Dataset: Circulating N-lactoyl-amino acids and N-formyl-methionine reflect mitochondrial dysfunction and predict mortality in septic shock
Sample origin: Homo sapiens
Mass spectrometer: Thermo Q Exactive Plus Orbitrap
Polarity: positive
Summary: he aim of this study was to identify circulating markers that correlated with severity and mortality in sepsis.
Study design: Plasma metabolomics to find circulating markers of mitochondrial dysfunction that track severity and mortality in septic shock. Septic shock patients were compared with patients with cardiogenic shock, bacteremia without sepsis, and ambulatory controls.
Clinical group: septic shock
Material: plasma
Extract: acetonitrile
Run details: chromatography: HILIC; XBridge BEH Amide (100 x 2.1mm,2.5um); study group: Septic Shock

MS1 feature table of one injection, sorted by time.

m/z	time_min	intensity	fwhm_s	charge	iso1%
207.113	3.65	7.5e4	7	-	-
365.550	3.65	7.2e4	12	-	-
420.550	3.65	7.2e4	11	-	-
107.049	3.65	6.7e4	13	-	-
318.173	3.65	6.5e4	7	-	-
141.999	3.65	6.4e4	8	-	-
119.126	3.65	4.8e4	17	-	-
393.050	3.67	9.9e5	22	-	-
199.083	3.67	6.3e5	12	1	11
332.243	3.67	6.1e5	8	1	17
266.175	3.67	5.5e5	5	1	21
181.072	3.67	5.3e5	11	1	8
226.107	3.67	5.2e5	7	1	11
283.050	3.67	5.0e5	19	-	-
544.312	3.67	4.6e5	9	-	-
553.059	3.67	4.5e5	17	-	-
630.421	3.67	3.7e5	6	1	40
721.055	3.67	3.3e5	22	-	-
383.331	3.67	1.9e5	7	-	-
190.098	3.67	1.7e5	5	-	-
873.075	3.67	1.7e5	14	-	-
301.139	3.67	1.6e5	8	-	-
150.055	3.67	1.5e5	6	-	-
559.341	3.67	1.3e5	5	-	-
452.045	3.67	1.2e5	16	-	-
244.131	3.67	1.2e5	7	-	-
401.341	3.67	9.1e4	5	-	-
312.547	3.67	8.7e4	13	-	-
384.334	3.67	8.6e4	6	-	-
97.065	3.67	8.1e4	18	-	-
145.032	3.67	7.9e4	17	-	-
311.548	3.67	7.8e4	13	-	-
443.057	3.67	7.3e4	6	-	-
516.299	3.67	7.0e4	6	-	-
316.212	3.67	6.8e4	13	-	-
113.071	3.67	6.1e4	37	-	-
472.556	3.67	6.0e4	10	-	-
448.051	3.69	1.2e6	17	-	-
497.060	3.69	9.5e5	12	-	-
179.041	3.69	9.4e5	21	-	-
501.054	3.69	8.9e5	12	-	-
285.047	3.69	8.5e5	18	-	-
171.076	3.69	7.8e5	5	-	-
83.060	3.69	6.3e5	9	-	-
707.076	3.69	6.2e5	21	-	-
395.047	3.69	5.8e5	21	-	-
287.044	3.69	5.6e5	18	-	-
552.060	3.69	5.4e5	18	-	-
412.306	3.69	5.2e5	5	1	22
101.071	3.69	4.6e5	7	-	-
389.056	3.69	4.5e5	19	-	-
503.051	3.69	4.3e5	13	-	-
219.113	3.69	4.1e5	5	-	-
92.057	3.69	3.8e5	5	-	-
498.288	3.69	3.5e5	6	1	39
495.062	3.69	3.3e5	12	-	-
462.267	3.69	3.0e5	7	1	34
551.061	3.69	3.0e5	19	-	-
533.326	3.69	2.9e5	5	1	33
480.278	3.69	2.9e5	6	1	26
550.063	3.69	2.7e5	16	-	-
102.055	3.69	2.6e5	11	-	-
79.228	3.69	2.6e5	21	-	-
310.176	3.69	2.5e5	5	-	-
128.046	3.69	2.5e5	14	-	-
220.097	3.69	2.4e5	5	-	-
319.165	3.69	2.4e5	7	-	-
605.062	3.69	2.3e5	17	1	51
660.063	3.69	2.3e5	13	-	-
459.252	3.69	2.2e5	5	-	-
79.006	3.69	2.2e5	18	-	-
79.450	3.69	2.1e5	18	-	-
339.048	3.69	2.1e5	18	-	-
874.074	3.69	2.0e5	7	1	76
656.069	3.69	2.0e5	6	-	-
603.064	3.69	1.9e5	7	1	27
662.061	3.69	1.9e5	11	-	-
658.066	3.69	1.8e5	14	-	-
397.044	3.69	1.8e5	17	-	-
124.039	3.69	1.7e5	23	-	-
113.107	3.69	1.6e5	5	-	-
359.258	3.69	1.6e5	4	-	-
445.595	3.69	1.4e5	12	-	-
157.072	3.69	1.4e5	12	-	-
515.315	3.69	1.4e5	6	-	-
505.048	3.69	1.3e5	13	-	-
301.060	3.69	1.3e5	4	-	-
148.043	3.69	1.2e5	13	-	-
520.270	3.69	1.2e5	7	-	-
79.672	3.69	1.2e5	18	-	-
341.247	3.69	1.2e5	6	-	-
253.134	3.69	1.1e5	7	-	-
872.077	3.69	1.1e5	17	-	-
392.051	3.69	1.0e5	10	-	-
418.553	3.69	9.8e4	14	-	-
419.552	3.69	8.4e4	19	-	-
454.207	3.69	7.6e4	5	-	-
664.058	3.69	7.6e4	14	-	-
140.046	3.69	7.5e4	8	-	-
549.064	3.69	7.4e4	11	-	-
313.545	3.69	6.8e4	12	-	-
611.054	3.69	5.5e4	19	-	-
253.217	3.69	5.3e4	13	-	-
391.053	3.71	1.1e6	18	-	-
177.044	3.71	1.0e6	19	-	-
74.096	3.71	9.1e5	8	-	-
442.059	3.71	8.3e5	16	-	-
302.123	3.71	8.1e5	7	1	15
450.048	3.71	5.3e5	16	-	-
554.057	3.71	5.1e5	17	1	49
76.039	3.71	2.9e5	11	-	-
344.041	3.71	2.8e5	19	-	-
319.129	3.71	2.1e5	8	-	-
289.041	3.71	1.8e5	19	-	-
98.060	3.71	1.7e5	13	-	-
447.051	3.71	1.6e5	16	-	-
445.054	3.71	1.6e5	18	-	-
609.056	3.71	1.6e5	17	-	-
337.051	3.71	1.5e5	16	-	-
158.081	3.71	1.5e5	19	-	-
230.046	3.71	1.5e5	21	-	-
180.066	3.71	1.1e5	9	-	-
366.549	3.71	1.0e5	14	-	-
166.086	3.71	9.9e4	14	-	-
105.034	3.71	9.9e4	8	-	-
145.061	3.71	9.4e4	7	-	-
132.066	3.71	9.3e4	19	-	-
167.107	3.71	9.0e4	9	-	-
90.055	3.71	8.8e4	21	-	-
679.383	3.71	6.9e4	6	-	-
154.061	3.71	6.5e4	22	-	-
271.227	3.71	6.0e4	19	-	-
144.066	3.73	6.1e5	14	1	13
127.050	3.73	5.1e5	11	-	-
532.294	3.73	3.1e5	7	1	37
160.097	3.73	3.1e5	7	-	-
159.076	3.73	2.3e5	12	-	-
182.081	3.73	2.1e5	15	-	-
221.154	3.73	1.8e5	5	-	-
126.022	3.73	1.7e5	6	-	-
224.092	3.73	1.5e5	6	-	-
313.085	3.73	1.3e5	6	-	-
496.273	3.73	1.1e5	13	-	-
370.064	3.73	1.1e5	11	-	-
168.033	3.73	1.0e5	6	-	-
108.081	3.73	1.0e5	8	-	-
100.039	3.73	9.7e4	18	-	-
153.066	3.73	8.4e4	33	-	-
536.133	3.73	7.7e4	9	-	-
185.117	3.73	5.6e4	7	-	-
131.082	3.73	5.3e4	20	-	-
182.048	3.75	9.2e5	5	-	-
113.060	3.75	7.8e5	5	-	-
188.128	3.75	7.1e5	5	-	-
204.087	3.75	5.0e5	8	-	-
206.085	3.75	4.8e5	4	-	-
259.050	3.75	4.6e5	5	-	-
114.055	3.75	4.1e5	17	-	-
170.970	3.75	3.8e5	8	-	-
169.061	3.75	3.6e5	12	-	-
255.098	3.75	2.9e5	5	-	-
142.123	3.75	2.5e5	5	-	-
186.076	3.75	2.4e5	8	-	-
153.041	3.75	1.8e5	11	-	-
403.226	3.75	1.8e5	6	-	-
174.076	3.75	1.6e5	8	-	-
236.095	3.75	1.6e5	5	-	-
204.123	3.75	1.5e5	7	-	-
141.066	3.75	1.5e5	14	-	-
500.285	3.75	1.4e5	12	-	-
222.097	3.75	1.3e5	6	-	-
190.107	3.75	1.3e5	12	-	-
266.107	3.75	1.2e5	17	-	-
135.080	3.75	1.1e5	14	-	-
157.061	3.75	1.1e5	7	-	-
111.044	3.75	9.6e4	18	-	-
337.176	3.75	9.5e4	8	-	-
126.055	3.75	9.1e4	15	-	-
146.081	3.75	8.5e4	14	-	-
388.075	3.75	8.4e4	9	-	-
238.107	3.75	8.3e4	11	-	-
162.076	3.75	7.9e4	19	-	-
313.165	3.75	7.6e4	5	-	-
118.050	3.75	7.3e4	12	-	-
97.040	3.75	7.0e4	42	-	-
131.058	3.75	6.7e4	7	-	-
154.050	3.75	6.5e4	11	-	-
174.113	3.77	4.9e5	6	-	-
175.071	3.77	4.0e5	8	-	-
268.075	3.77	3.6e5	8	-	-
86.060	3.77	3.0e5	7	-	-
315.232	3.77	1.4e5	6	-	-
102.066	3.77	1.2e5	8	-	-
107.086	3.77	1.1e5	11	-	-
105.070	3.77	1.1e5	14	-	-
262.111	3.77	1.0e5	6	-	-
119.086	3.77	9.8e4	19	-	-
703.383	3.77	9.6e4	5	-	-
287.201	3.77	8.6e4	5	-	-
81.070	3.77	8.0e4	14	-	-
